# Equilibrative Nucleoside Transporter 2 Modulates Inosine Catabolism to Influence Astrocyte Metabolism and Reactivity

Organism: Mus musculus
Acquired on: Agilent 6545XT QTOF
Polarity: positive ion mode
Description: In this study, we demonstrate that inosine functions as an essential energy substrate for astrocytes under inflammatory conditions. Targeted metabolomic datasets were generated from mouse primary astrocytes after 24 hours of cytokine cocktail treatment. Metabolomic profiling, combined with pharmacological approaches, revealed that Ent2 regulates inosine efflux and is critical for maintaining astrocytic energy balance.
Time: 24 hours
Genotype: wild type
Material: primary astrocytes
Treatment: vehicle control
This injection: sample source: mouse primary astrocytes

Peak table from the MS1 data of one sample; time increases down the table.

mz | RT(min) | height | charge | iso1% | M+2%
227.129 | 2.60 | 2.9e2 | - | - | -
100.076 | 2.61 | 1.0e3 | - | - | -
155.070 | 2.61 | 6.6e2 | - | - | -
140.069 | 2.61 | 6.3e2 | - | - | -
417.095 | 2.61 | 5.7e2 | - | - | -
116.071 | 2.61 | 4.6e2 | - | - | -
170.117 | 2.61 | 3.4e2 | - | - | -
202.016 | 2.61 | 3.3e2 | - | - | -
391.284 | 2.62 | 7.0e2 | - | - | -
146.081 | 2.62 | 6.4e2 | - | - | -
425.362 | 2.62 | 6.4e2 | - | - | -
137.097 | 2.62 | 5.1e2 | - | - | -
96.045 | 2.62 | 3.6e2 | - | - | -
171.100 | 2.62 | 2.7e2 | - | - | -
81.913 | 2.62 | 2.6e2 | - | - | -
231.025 | 2.63 | 5.6e2 | - | - | -
183.102 | 2.63 | 5.2e2 | - | - | -
126.066 | 2.63 | 3.2e2 | - | - | -
167.107 | 2.63 | 9.8e2 | - | - | -
436.089 | 2.63 | 7.0e2 | - | - | -
112.076 | 2.63 | 5.7e2 | - | - | -
88.112 | 2.63 | 3.4e2 | - | - | -
125.060 | 2.63 | 3.1e2 | - | - | -
449.358 | 2.63 | 2.8e2 | - | - | -
146.118 | 2.64 | 1.0e3 | - | - | -
156.139 | 2.64 | 8.6e2 | - | - | -
202.180 | 2.64 | 7.3e2 | - | - | -
128.057 | 2.64 | 6.9e2 | - | - | -
139.075 | 2.64 | 6.8e2 | - | - | -
111.055 | 2.64 | 6.4e2 | - | - | -
108.044 | 2.64 | 5.4e2 | - | - | -
94.065 | 2.64 | 4.9e2 | - | - | -
248.112 | 2.64 | 4.8e2 | - | - | -
83.085 | 2.64 | 4.7e2 | - | - | -
142.122 | 2.64 | 4.7e2 | - | - | -
304.898 | 2.64 | 4.6e2 | - | - | -
197.176 | 2.64 | 4.4e2 | - | - | -
241.002 | 2.64 | 3.4e2 | - | - | -
178.086 | 2.65 | 9.3e2 | - | - | -
181.125 | 2.65 | 3.8e2 | - | - | -
